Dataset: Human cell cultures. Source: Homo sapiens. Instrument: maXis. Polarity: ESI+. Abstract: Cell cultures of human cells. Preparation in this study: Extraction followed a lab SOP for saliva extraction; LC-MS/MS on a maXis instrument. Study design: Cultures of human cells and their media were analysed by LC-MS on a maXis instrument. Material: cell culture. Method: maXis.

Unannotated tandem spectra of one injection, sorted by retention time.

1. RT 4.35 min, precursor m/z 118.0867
118.0848 100
117.5577 3

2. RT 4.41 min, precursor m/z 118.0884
118.0878 100
100.5052 21
115.9619 16

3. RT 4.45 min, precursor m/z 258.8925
253.8776 100
236.8680 66
253.9147 47
228.8560 38
234.9035 37
200.8627 33
239.8037 33
194.8639 30
191.8798 29
199.8541 29
237.8713 29
211.8832 28
255.9029 28
226.9000 27
225.8848 25
236.9060 24
204.8648 20
117.9621 16
258.8891 14
217.8801 7
253.8298 6
222.1643 5

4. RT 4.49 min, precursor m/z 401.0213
377.9982 100
181.0357 32
225.1634 32
378.9863 32
247.9383 32
369.9948 32
283.1743 31
388.4665 29
209.0773 28
289.0336 24
359.8748 22
184.9948 22
318.7590 21
246.9260 19
333.9843 19
267.9393 17
268.9961 17
377.1038 16
303.1437 16
325.1766 13
99.0598 5

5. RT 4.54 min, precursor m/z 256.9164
233.9036 100
115.9657 48
234.9366 46
192.9117 46
251.8996 36
181.1143 34
123.0756 31
237.1111 30
215.8897 30
174.9039 27
233.8665 26
210.9234 25
202.8701 25
111.0822 23
156.8848 22
109.9663 21
226.8724 20
195.1499 19
256.9180 15
234.0114 8

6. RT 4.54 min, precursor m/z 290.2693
198.8703 100
242.2448 95
260.9098 86
156.9908 74
262.9195 69
113.9629 67
230.8721 66
265.8843 53
219.8742 52
254.2507 52
89.0578 42
151.0348 42
273.2536 41
250.9123 13

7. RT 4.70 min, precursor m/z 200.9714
158.9657 100
176.9753 74
128.9496 27
200.9702 19
156.1726 17
157.0988 16
146.9623 15
117.8481 14
156.9740 13
167.9644 8
187.9253 8
159.1255 4

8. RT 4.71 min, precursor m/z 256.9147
233.9023 100
251.9062 57
230.8802 34
237.1782 29
194.8701 28
197.9170 23
198.9226 21
215.8890 21
215.8566 21
248.8749 20
203.0987 20
235.8954 19
217.8850 19
250.9400 18
210.8895 17
187.8705 15
230.9786 15
210.9235 14
160.9618 7

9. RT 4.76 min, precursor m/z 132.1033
132.0998 100
111.0213 46
86.0998 32
112.0175 25
128.9647 21
116.0032 11
126.9731 9

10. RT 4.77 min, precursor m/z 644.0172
644.0132 100
530.3824 32
360.0880 23
152.9780 21
279.7601 18
607.6121 17
227.9662 16
462.6674 16
501.3182 16
482.7390 12
485.9793 11
445.1436 10
321.9466 9
297.1877 5

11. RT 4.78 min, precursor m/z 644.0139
305.9325 100
444.0087 97
352.7720 93
499.6573 83
380.9641 74
542.6283 71
587.0121 68
548.3527 67
610.7707 64
610.8051 46
418.8208 37

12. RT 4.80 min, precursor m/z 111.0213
97.0092 100
100.0202 93
89.0071 55
88.0250 51
88.0046 34
109.0192 16
109.0905 13

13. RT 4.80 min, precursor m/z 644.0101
644.0097 100
212.1497 24
310.0450 22
263.9876 18
539.6859 18
618.6664 16
133.0680 16
335.9295 15
346.7194 14
621.5762 14
273.1553 14
559.3755 12
589.0389 10
641.7496 8
532.8947 7
621.9012 6
323.6791 3

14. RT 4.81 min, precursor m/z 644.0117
644.0189 100
608.7297 44
223.0390 37
196.9482 33
329.9658 31
568.6971 30
211.1577 29
541.7521 28
362.1666 26
490.9462 26
506.7799 26
600.8712 25
625.7502 24
423.7199 23
330.7413 21
497.6841 16
359.7087 15
553.6161 15
483.2270 9
623.2098 5

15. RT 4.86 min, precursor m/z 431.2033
133.0642 100
297.1367 75
129.0582 29
281.0801 21
386.7723 20
279.1367 14
152.0772 13
244.0959 13
354.2329 12
107.0904 12
99.0460 11
261.1129 11
429.4043 11
199.8929 10
418.9706 10
196.9465 9
134.0672 9
295.0459 9
117.9992 9
233.0343 9
100.0346 7
403.8078 7

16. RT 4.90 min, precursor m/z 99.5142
99.5139 100
97.0123 44
84.9961 43
91.4985 4

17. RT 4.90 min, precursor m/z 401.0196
378.0000 100
389.0069 53
322.3643 44
359.9853 38
184.0220 36
386.9868 35
285.7866 29
342.7433 27
380.8071 26
373.9639 25
377.8813 25
117.9675 22
317.8032 21
335.8285 20
359.1327 20
304.7764 17
193.0059 14
118.9697 8

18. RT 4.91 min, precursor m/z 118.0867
118.0862 100
97.9922 19

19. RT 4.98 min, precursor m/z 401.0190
377.9963 100
369.9921 59
349.9779 40
142.8541 39
376.9909 39
340.3189 36
116.9630 35
269.9415 35
99.0402 35
379.0036 28
347.9828 27
115.9695 27
375.9688 27
128.9632 26
386.9976 25
219.9073 23
283.7602 23
162.0036 10

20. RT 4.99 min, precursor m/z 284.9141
261.8939 100
243.8822 38
279.9041 28
281.8952 25
156.9715 22
192.8797 22
228.9047 21
265.0722 20
259.9111 20
262.9763 19
215.8581 18
158.8872 17
209.8943 15
183.0932 15
216.8858 14
215.8927 11
265.2332 7
263.0188 5

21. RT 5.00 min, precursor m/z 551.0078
527.9832 100
537.0155 56
350.3577 49
528.4942 41
471.9749 38
413.1762 36
319.7667 35
495.2875 35
248.9890 33
509.4337 32
350.7242 30
186.0804 30
102.0565 29
539.5306 29
393.9394 29
314.8986 26
332.0302 26
416.8248 25
268.8340 24
435.7419 24
333.7359 24
463.7106 20

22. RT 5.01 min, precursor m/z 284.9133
261.8954 100
279.9063 31
217.8866 24
281.9041 23
239.8942 22
215.8977 20
192.8690 19
249.8638 18
164.8958 17
210.8855 15
113.1323 14
266.9203 10
267.1817 10
230.8639 9

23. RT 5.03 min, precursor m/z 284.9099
261.8951 100
233.8977 57
202.8959 40
262.0025 36
238.8762 33
163.1056 32
263.8982 31
224.8720 30
177.0006 29
262.8937 29
185.0827 29
239.0956 28
283.2684 26
130.0962 23
243.8746 22
168.0013 22
231.8960 21
269.2484 21
235.8835 21
263.8604 18
115.9779 18
262.9684 14

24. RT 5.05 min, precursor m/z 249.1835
249.1810 100
99.0444 23

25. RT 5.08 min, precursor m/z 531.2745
119.0858 100
531.2736 23
263.1285 21
133.0652 13
120.0896 11
307.1165 9
411.1816 9
397.2081 8
415.2107 5
416.2149 5
118.0870 5
243.1075 4
277.1072 4
398.1971 4
145.1008 3
119.1266 3
134.0723 3
181.1111 2
308.0958 2
177.1046 2
281.1433 2

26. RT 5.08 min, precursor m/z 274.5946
135.0850 100
134.0748 47
119.0846 43
182.9699 41
225.0197 40
242.0316 37
230.1517 33
257.1382 33
264.0749 32
133.0618 32
158.0547 32
123.1162 31
128.9482 30
170.0377 29
209.0101 29
105.0709 27
173.8638 26
231.0312 26
251.1175 24
177.0986 23
206.0109 22
238.0147 22

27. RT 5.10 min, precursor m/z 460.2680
119.0860 100
460.2616 71
415.2115 57
135.0374 15
425.8404 14
418.0219 12
416.2313 11
268.1114 11
281.1306 11
398.2103 10
255.8132 9
399.2139 9
413.7652 8
409.0527 8
439.7367 8
424.3424 7
397.1996 7
401.9916 6
254.0988 6
415.3137 5
400.2369 5
119.8759 4

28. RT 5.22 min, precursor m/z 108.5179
99.5134 100
108.5211 66
105.5249 23
98.5151 21
86.5074 17
98.0148 14
99.8104 9
92.0524 7
99.2375 4
92.5755 2

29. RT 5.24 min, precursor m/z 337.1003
125.0206 100
253.0142 83
335.2296 83
230.9570 67
232.0912 60
187.0231 44
81.0737 43
310.8367 40
331.2092 36
233.9866 36
318.1248 20

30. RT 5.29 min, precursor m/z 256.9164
233.9006 100
197.9203 36
252.9145 26
243.9087 22
101.0496 21
235.8952 20
233.9327 19
251.9082 19
215.8868 19
115.9669 17
201.1166 16
234.9027 14
156.8955 13
213.9309 12
225.8876 12
253.8973 11
197.1260 9
228.8852 9
233.9879 8
249.8486 7
216.1344 6
248.9003 5

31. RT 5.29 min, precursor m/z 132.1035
132.1052 100
120.0242 12
116.9774 10
87.1041 8
113.9568 7
100.9443 6
110.0135 3

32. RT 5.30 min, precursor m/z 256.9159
233.8966 100
115.9650 41
251.9148 39
235.8911 34
235.8702 29
215.9258 29
236.9952 29
156.8892 26
256.9165 21
202.8624 20
158.9570 20
217.8805 19
254.8914 17
215.8847 16
250.8847 16
214.1377 16
210.8827 14
225.8785 14
221.9087 12
203.1460 12
253.8832 11
233.9806 9

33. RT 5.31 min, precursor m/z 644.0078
644.0104 100
446.3608 28
229.9157 25
574.9472 24
365.7636 24
516.3022 22
222.0212 21
543.0939 21
505.6007 21
355.7734 20
443.0012 19
431.7407 18
545.6763 18
529.8735 17
562.5934 15
424.8888 14
358.7156 13
561.9103 11
637.8214 10
586.9368 10
602.9945 7
586.5919 4

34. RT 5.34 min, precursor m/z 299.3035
299.3038 100
233.9049 39
282.2784 26
245.2289 24
248.9802 24
247.8841 24
282.1391 22
248.9019 22
221.2318 20
235.8922 17
263.8994 17
217.8891 16
235.9662 15
254.9049 14
233.8344 11
258.9100 11
236.2851 10
279.2209 6
278.0868 5

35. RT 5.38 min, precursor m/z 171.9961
130.9678 100
139.9847 99
114.9877 44
148.9780 38
153.0912 37
118.9642 24
149.9772 22

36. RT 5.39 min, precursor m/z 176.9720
158.9608 100
176.9754 81
135.9266 70
128.9523 56
153.9371 42
135.9477 31
88.9650 28
155.9366 24
136.9346 16
171.9493 6
172.0683 6
91.0528 5

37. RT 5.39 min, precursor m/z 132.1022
132.1006 100
86.0969 99
111.0195 35
100.9546 23
114.9606 18

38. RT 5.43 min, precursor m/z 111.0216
111.0192 100
109.0181 79
88.0041 73
102.0290 34
105.0170 11

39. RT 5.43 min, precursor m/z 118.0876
118.0869 100
106.0222 10
112.9574 9

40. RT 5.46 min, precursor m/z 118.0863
118.0858 100
117.9562 20
118.1057 15
117.9314 14

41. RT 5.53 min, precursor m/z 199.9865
176.9727 100
128.9483 58
158.9636 40
117.9359 24
135.9474 24
153.9572 19
109.1021 18
170.9729 18
183.0750 17
177.9680 14
177.0618 3

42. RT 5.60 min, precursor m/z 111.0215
108.5182 100
109.5181 77
99.5139 72
91.5071 27
100.5123 17
90.5067 14
107.0082 11
87.0024 10
100.0123 5
99.7735 4
108.5753 3

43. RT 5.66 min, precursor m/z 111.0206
97.0116 100
111.0205 95
109.0207 93
89.0058 68
90.0065 66
106.0173 65
95.9984 37
100.9494 35
99.9496 31
100.0141 26

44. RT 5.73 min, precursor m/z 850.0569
808.0107 100
834.6927 44
675.9689 24
215.1006 22
273.1288 21
702.0366 20
194.9671 20
730.2784 19
225.0384 17
806.9919 17
161.0364 17
355.0695 17
410.8797 17
83.1171 16
846.0614 16
781.9107 16
809.7050 16
152.0695 15
185.0603 15
523.9538 15
654.7549 15
532.8374 15

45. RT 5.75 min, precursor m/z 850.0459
808.0015 100
850.0465 51
847.9628 30
297.9296 21
638.2100 17
173.0105 16
445.8652 15
456.8136 14
429.9603 13
676.0018 13
741.1186 13
459.2790 12
617.8295 12
567.0102 12
471.9693 11
509.2344 11
359.9506 11
795.3664 10
792.3851 10
245.9295 10
307.7423 9
536.5605 9

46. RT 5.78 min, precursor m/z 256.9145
233.9008 100
251.9063 57
215.8934 43
230.8851 29
234.0149 24
95.0196 23
169.0496 20
217.0814 19
151.0514 19
97.9903 18
215.9221 17
250.9213 17
210.1263 16
217.8823 16
192.8741 15
220.8834 14
235.9012 14
227.0299 14
228.8976 13
234.0632 10
216.9261 9
228.9254 4

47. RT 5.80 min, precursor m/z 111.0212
109.0195 100
88.0069 80
98.0100 50
100.0167 49
91.0095 35
92.0931 31
108.9287 9

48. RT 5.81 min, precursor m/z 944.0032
943.9907 100
929.4863 46
261.1564 40
544.6471 40
274.0901 37
428.7239 37
204.0815 37
366.1404 36
155.0591 35
424.2126 35
490.3433 34
877.8018 34
229.9893 34
776.4498 33
398.2500 32
742.7705 32
120.0859 30
250.1131 30
443.8621 30
734.9487 30
793.3480 30
853.3325 30

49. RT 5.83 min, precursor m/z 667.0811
622.0271 100
314.3463 36
520.2757 26
605.3245 25
620.5781 22
623.0368 21
567.2159 20
268.9971 19
565.6818 19
598.7672 16
603.0320 15
623.0827 14
503.6898 14
366.1523 13
431.8854 12
591.7459 12
642.0165 11
622.9946 11
480.7685 10
624.9955 8
448.6788 5
498.9100 4

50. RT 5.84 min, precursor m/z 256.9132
251.9117 100
215.9250 73
215.8898 66
89.0629 38
233.8973 37
233.9260 36
115.9607 36
235.8988 25
210.8833 22
230.2441 22
230.8763 19
203.8667 15
256.9140 14
116.0618 12

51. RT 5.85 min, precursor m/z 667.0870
622.0310 100
623.0381 32
488.3392 22
582.5526 20
644.6738 19
202.1082 17
520.7393 16
379.1531 13
238.0261 13
625.6981 12
252.8336 11
308.9938 11
620.8036 11
468.8954 10
374.7770 10
408.8158 10
553.5233 10
380.7201 9
351.2049 7
393.8731 7
628.8035 7
307.1869 7

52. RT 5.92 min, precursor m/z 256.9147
233.9012 100
215.8902 44
251.9069 40
156.8927 20
115.9610 19
117.9620 19
253.9017 16
197.9146 16
235.8900 16
216.8788 14
99.1217 14
207.0602 14
238.0843 8
157.1172 5

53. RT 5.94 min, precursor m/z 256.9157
233.9020 100
251.9127 55
215.8928 53
253.8990 47
225.8842 36
163.1502 31
233.9411 29
254.8895 29
192.8639 27
240.2082 27
171.9798 23
97.0604 22
155.9740 21
202.8626 18
256.9137 14
115.9607 14
199.8567 14
251.9525 14
197.1532 14
249.9100 11
237.8391 7
136.1087 6

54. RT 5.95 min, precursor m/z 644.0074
644.0068 100
336.9284 34
370.9857 30
363.8695 28
339.2181 26
527.2476 25
578.0168 23
543.8022 22
302.1454 22
381.0182 21
592.5018 21
577.9738 20
266.9572 17
430.8126 12
430.8872 4

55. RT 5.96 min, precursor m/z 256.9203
233.8890 100
115.9636 70
215.8945 57
234.9050 48
167.1356 44
251.9170 43
253.9080 40
135.9683 38
215.8598 38
176.9447 37
255.2405 37
235.8811 33
191.0437 33
95.0134 30
156.0736 30
253.8806 30
184.9309 29
174.8608 28
252.9184 28
234.9378 26
247.8778 23
111.1120 21

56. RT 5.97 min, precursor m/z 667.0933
622.0319 100
553.7146 33
562.4587 24
399.6732 23
455.7753 20
623.6071 19
509.7731 19
328.8414 18
623.0269 17
227.0939 17
540.9835 16
414.9818 15
331.9566 13
540.0146 13
309.9445 12
601.5727 11
490.6607 11

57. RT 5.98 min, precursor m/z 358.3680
292.9666 100
285.8412 97
277.8629 96
191.0728 87
318.8236 86
333.8199 86
332.8205 85
131.9281 73
311.8490 52
310.8202 31
172.9544 24
334.8168 24
351.8286 22

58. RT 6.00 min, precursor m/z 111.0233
97.0137 100
88.0042 94
91.0286 60
79.9970 48
106.0041 47
109.0166 45
108.8944 14
98.0089 7

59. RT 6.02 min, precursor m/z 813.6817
184.0734 100
813.6784 28
774.3937 9
257.0021 7
810.6073 7
185.0741 6
811.6563 6
811.5956 6
354.1478 6
98.9881 5
476.7437 5
513.2318 5
101.0745 5
504.6672 5
730.4781 5
136.0759 5
249.0306 5
495.7716 5
562.2382 5
688.6173 4
520.0063 4
285.8972 4

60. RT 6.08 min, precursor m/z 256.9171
233.9002 100
215.8910 50
251.9112 37
225.8889 25
233.9335 25
145.0795 24
204.8649 23
243.9041 19
193.9146 18
255.2207 17
253.8762 17
233.2031 15
255.2359 14
211.9844 14
215.9281 11
228.8877 8
252.9093 5
